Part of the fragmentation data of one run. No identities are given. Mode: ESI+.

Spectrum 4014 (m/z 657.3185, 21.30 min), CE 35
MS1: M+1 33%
244.110:100
414.218:48
640.314:18
639.327:17
415.210:13
245.217:12
511.370:8
641.492:5
396.264:5
372.266:4
227.210:3
286.025:3
443.217:3
215.050:2

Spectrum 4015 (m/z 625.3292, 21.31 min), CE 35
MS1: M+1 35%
607.339:100
470.226:6
397.272:6
608.341:5
380.255:5
589.311:4
267.225:3
590.424:3
579.449:3
242.109:3
249.150:3
284.234:3
324.094:2
266.106:2

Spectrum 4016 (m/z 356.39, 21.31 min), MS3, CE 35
347.490:100
338.745:14
272.328:8
333.592:6
339.429:5
348.407:3
299.663:3
233.553:3
242.241:3
229.133:2
244.006:2
276.969:2
234.389:1

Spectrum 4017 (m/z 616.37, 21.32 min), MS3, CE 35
501.354:100
599.510:22
483.357:22
598.653:8
484.445:5
572.506:5
457.301:3
502.374:3
465.081:3
571.752:2
272.421:2
564.573:2
355.367:1
440.611:1

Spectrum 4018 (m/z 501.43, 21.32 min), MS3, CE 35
483.337:100
484.360:27
465.337:16
457.349:15
466.324:12
439.422:7
255.207:4
440.434:4
423.525:2
405.341:2
272.196:1
327.365:1
212.054:1

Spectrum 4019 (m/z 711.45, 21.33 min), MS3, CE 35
694.458:100
483.399:79
667.539:57
693.498:53
668.504:53
466.329:49
465.236:41
563.364:23
649.434:21
581.409:21
255.223:20
503.355:18
580.587:17
484.131:16

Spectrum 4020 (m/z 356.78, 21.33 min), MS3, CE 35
348.131:100
339.520:36
244.185:31
227.045:21
330.719:16
199.149:12
334.251:10
292.286:7
283.740:5
275.257:4
325.602:4
340.355:3
324.339:3
147.058:3

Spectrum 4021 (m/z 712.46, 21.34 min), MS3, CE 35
469.383:100
451.289:22
695.395:20
452.506:17
355.401:13
358.403:9
694.327:8
486.367:8
336.247:7
678.457:7
208.089:6
676.486:5
434.299:5
677.483:4

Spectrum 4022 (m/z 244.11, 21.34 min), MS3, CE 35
146.966:100
227.180:90
129.990:12
226.128:7
198.164:4
129.060:1
69.979:1
199.426:1
179.990:1

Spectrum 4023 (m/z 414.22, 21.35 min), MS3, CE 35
396.189:100
286.013:52
200.028:25
386.182:11
215.001:9
315.260:8
298.891:7
268.255:6
258.055:6
226.039:6
369.210:5
397.311:5
187.029:5
183.226:5

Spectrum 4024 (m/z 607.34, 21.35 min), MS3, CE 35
589.361:100
590.445:45
561.419:29
267.132:23
562.332:21
397.310:16
249.201:15
284.173:15
545.248:14
266.170:13
296.239:13
324.211:12
221.228:10
579.395:10

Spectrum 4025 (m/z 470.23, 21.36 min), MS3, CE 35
357.150:100
339.370:79
342.118:75
323.774:69
453.409:67
229.238:63
241.978:57
442.110:55
200.535:45
285.435:33
246.953:30
183.198:22

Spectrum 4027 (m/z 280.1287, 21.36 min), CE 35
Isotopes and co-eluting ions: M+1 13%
263.077:100
132.945:17
262.217:14
120.078:5
245.132:2
235.127:2
185.019:1

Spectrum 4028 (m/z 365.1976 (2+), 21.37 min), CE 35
356.398:100
616.399:45
347.463:32
373.297:22
501.448:15
272.247:12
357.336:12
338.737:9
339.344:7
440.285:7
617.384:7
598.472:7
229.085:6
329.194:4

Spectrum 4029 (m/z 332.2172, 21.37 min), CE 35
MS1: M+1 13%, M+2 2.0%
213.107:100
314.196:74
227.098:10
185.085:10
322.933:4
243.204:2
199.046:1

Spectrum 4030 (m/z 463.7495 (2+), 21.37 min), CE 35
356.734:100
712.423:15
454.864:8
445.195:3
215.058:3
279.183:2
427.237:1

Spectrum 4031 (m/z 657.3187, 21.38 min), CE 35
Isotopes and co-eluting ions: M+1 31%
244.137:100
414.188:41
245.212:18
640.313:16
415.287:15
639.362:13
641.269:10
511.392:8
372.227:6
286.031:6
396.273:5
512.344:4
397.235:4
199.975:3

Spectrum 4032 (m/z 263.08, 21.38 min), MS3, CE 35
119.989:100
235.081:15
217.156:7
246.170:4
234.058:1
191.139:1

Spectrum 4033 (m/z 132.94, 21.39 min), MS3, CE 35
86.949:100
114.637:7
115.869:5
88.087:3

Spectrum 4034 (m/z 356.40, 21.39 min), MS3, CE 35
347.477:100
338.864:17
272.272:11
348.358:6
299.723:6
333.735:5
229.161:3
334.501:2
233.932:2
244.075:1
325.426:1
183.018:1
349.021:1

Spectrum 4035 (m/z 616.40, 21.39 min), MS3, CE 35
501.381:100
483.457:19
599.483:18
484.557:4
598.778:4
465.417:3
572.636:3
502.585:2
440.396:2
457.467:2
466.338:2
373.490:2
374.447:2
571.887:1

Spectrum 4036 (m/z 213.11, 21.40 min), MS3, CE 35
185.117:100
85.870:2

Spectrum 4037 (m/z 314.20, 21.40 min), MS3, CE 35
201.037:100
243.217:81
215.085:12
229.061:9
224.946:3
268.329:3
213.180:3
267.280:2
129.857:2
167.353:2
185.010:2
296.235:2
260.258:1

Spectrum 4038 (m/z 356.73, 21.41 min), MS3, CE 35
348.085:100
244.023:45
339.463:30
227.064:24
199.157:19
334.172:18
330.651:9
292.449:7
275.314:5
341.238:4
336.163:4
348.772:4
283.657:4
146.956:2

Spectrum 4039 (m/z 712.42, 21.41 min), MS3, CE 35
469.294:100
451.460:31
695.595:16
358.437:9
486.214:8
355.097:7
677.442:7
694.549:6
566.432:5
375.804:5
619.450:5
676.482:5
452.272:4
354.262:4

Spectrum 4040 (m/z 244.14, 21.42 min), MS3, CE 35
147.061:100
227.129:57
129.997:13
226.274:9
128.974:3
199.079:1

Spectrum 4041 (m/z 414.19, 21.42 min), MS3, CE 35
396.276:100
286.079:54
315.215:40
200.053:36
386.190:33
215.165:19
369.142:7
183.103:7
397.165:6
268.096:6
166.124:4
343.160:4
303.084:4
351.110:3

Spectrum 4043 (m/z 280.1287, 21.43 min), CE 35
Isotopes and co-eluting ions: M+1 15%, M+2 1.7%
263.070:100
132.935:17
262.241:16
120.026:6
235.100:2
245.106:2

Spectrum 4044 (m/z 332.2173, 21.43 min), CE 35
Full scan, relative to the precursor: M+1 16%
213.031:100
314.236:62
226.985:9
185.110:8
322.799:4
243.032:2
247.813:1

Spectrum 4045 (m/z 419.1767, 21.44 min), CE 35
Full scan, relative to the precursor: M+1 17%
401.192:100
383.040:57
355.164:38
400.441:21
302.150:17
233.102:15
284.085:14
303.251:7
410.110:5
373.195:4
299.050:3
300.100:3
243.109:3
314.281:3

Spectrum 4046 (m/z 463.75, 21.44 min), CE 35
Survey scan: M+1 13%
356.786:100
454.781:8
445.219:6
427.200:2
215.044:2
279.225:2
407.222:1
441.705:1
409.176:1
446.323:1

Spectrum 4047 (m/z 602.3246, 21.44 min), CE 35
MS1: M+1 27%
418.341:100
303.210:68
531.467:24
567.445:17
584.412:14
401.214:13
513.370:10
585.452:10
232.195:6
400.273:5
583.632:5
347.337:3
566.496:3
485.771:3

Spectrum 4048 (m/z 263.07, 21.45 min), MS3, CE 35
120.007:100
235.185:11
217.056:6
246.143:5
191.231:2
234.027:1
202.123:1

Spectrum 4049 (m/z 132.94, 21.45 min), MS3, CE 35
86.925:100
115.956:11
114.805:6
87.969:4

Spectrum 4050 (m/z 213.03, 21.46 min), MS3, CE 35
185.079:100

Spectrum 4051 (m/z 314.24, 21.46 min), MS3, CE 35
201.001:100
243.221:80
215.048:9
229.160:7
296.243:4
267.319:4
282.209:3
305.363:3
213.148:2
268.309:2
151.775:2
185.209:1
181.914:1
167.249:1

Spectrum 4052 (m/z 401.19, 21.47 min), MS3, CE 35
383.180:100
355.178:37
303.269:14
233.063:14
284.046:9
357.359:6
373.225:5
300.316:5
212.940:3
302.156:2
288.063:2
340.255:2
272.273:2
365.075:1

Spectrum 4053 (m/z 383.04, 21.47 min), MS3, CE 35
355.195:100
365.242:13
337.245:11
254.349:5
272.159:2
270.124:1
347.102:1
339.281:1

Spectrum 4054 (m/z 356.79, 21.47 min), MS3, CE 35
348.124:100
339.315:40
244.137:38
227.083:24
330.753:14
199.171:11
334.237:7
292.526:7
275.143:5
316.765:5
348.933:4
325.928:4
340.444:3
283.683:3

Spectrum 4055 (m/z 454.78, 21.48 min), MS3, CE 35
412.283:100
209.088:79
446.479:66
404.930:57
358.491:52
418.325:33
433.003:30
403.844:28
445.837:22
277.032:12
373.374:11
225.810:10
380.832:8
293.973:8

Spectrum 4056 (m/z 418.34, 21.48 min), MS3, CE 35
303.273:100
401.307:46
347.321:16
329.215:5
400.147:5
373.265:3
232.242:3
383.526:2
304.190:2
157.134:2
295.039:1
246.740:1

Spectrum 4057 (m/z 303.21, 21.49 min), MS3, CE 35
232.167:100
268.201:36
197.141:31
214.073:26
286.272:18
187.122:6
211.118:4
183.176:4
269.189:3
244.096:2
154.992:2
284.852:2
246.178:2
257.127:1

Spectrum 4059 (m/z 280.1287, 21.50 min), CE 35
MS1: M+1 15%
263.104:100
132.954:19
120.055:6
235.139:3
245.118:2
271.234:1

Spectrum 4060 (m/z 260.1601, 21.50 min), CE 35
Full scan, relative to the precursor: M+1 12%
242.159:100
243.084:80
251.732:1
147.038:1
251.039:1

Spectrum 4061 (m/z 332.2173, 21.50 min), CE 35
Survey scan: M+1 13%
213.093:100
314.180:68
227.050:10
185.046:9
323.035:3
199.073:2
243.147:2
323.935:1

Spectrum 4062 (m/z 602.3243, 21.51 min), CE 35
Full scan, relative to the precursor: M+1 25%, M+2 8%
418.281:100
303.211:57
531.399:22
567.407:19
584.469:13
585.418:12
401.340:10
513.481:9
232.201:6
400.406:5
583.631:5
347.244:3
566.428:2
372.178:2

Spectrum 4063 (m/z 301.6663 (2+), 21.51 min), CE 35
418.267:100
185.012:32
157.004:9
292.553:4
266.244:1

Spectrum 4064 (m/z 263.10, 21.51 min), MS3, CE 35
119.982:100
235.069:12
217.069:6
246.080:5
234.258:2
191.207:1
202.035:1

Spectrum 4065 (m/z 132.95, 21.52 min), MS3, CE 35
86.965:100
115.849:8
114.894:5
97.986:1
87.974:1

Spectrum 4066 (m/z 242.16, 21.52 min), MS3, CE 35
196.081:100
82.958:10
129.008:6
224.051:4

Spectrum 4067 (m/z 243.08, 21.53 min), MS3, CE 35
197.140:100
225.013:77
196.299:37
132.056:10
128.941:3
82.917:2
85.920:1
140.992:1

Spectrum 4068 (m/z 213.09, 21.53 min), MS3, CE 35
185.007:100

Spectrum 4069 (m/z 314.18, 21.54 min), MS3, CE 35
201.054:100
243.145:67
215.138:9
229.158:7
213.062:5
224.871:2
296.163:2
157.195:1

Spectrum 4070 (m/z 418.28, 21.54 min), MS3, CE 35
303.243:100
401.336:62
347.274:16
400.457:8
329.212:7
373.283:6
312.269:5
367.556:4
232.119:3
383.184:3
268.285:3
327.240:2
214.166:1
286.144:1

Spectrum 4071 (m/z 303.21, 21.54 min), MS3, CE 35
232.154:100
268.059:47
214.146:35
197.097:29
286.206:18
211.095:6
187.230:4
269.174:4
243.234:3
209.048:2
183.045:2
229.143:1
130.975:1
261.140:1

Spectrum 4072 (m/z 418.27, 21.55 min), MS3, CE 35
303.268:100
401.298:53
347.191:16
329.286:6
400.187:5
232.216:3
373.296:3
214.188:2
268.194:2
312.096:2
246.237:1
269.215:1
196.956:1

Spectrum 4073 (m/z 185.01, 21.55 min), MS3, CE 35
156.971:100
157.601:1

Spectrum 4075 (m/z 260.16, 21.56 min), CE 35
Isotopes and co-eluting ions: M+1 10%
242.178:100
243.067:87
146.919:2

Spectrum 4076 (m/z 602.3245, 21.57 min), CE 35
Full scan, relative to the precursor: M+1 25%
418.284:100
303.338:56
531.452:21
584.425:19
567.227:18
401.267:17
585.431:12
513.473:11
494.849:5
583.424:5
214.126:4
400.255:4
568.402:3
268.141:3

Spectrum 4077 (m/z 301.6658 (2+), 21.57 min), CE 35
418.284:100
185.059:33
157.075:11
292.533:4
266.251:1
293.320:1

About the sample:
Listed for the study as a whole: food metagenome, blank sample
Acquired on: LTQ-FT (Thermo Fisher Scientific)
Sample: organism: food metagenome; food: Natto
Dataset: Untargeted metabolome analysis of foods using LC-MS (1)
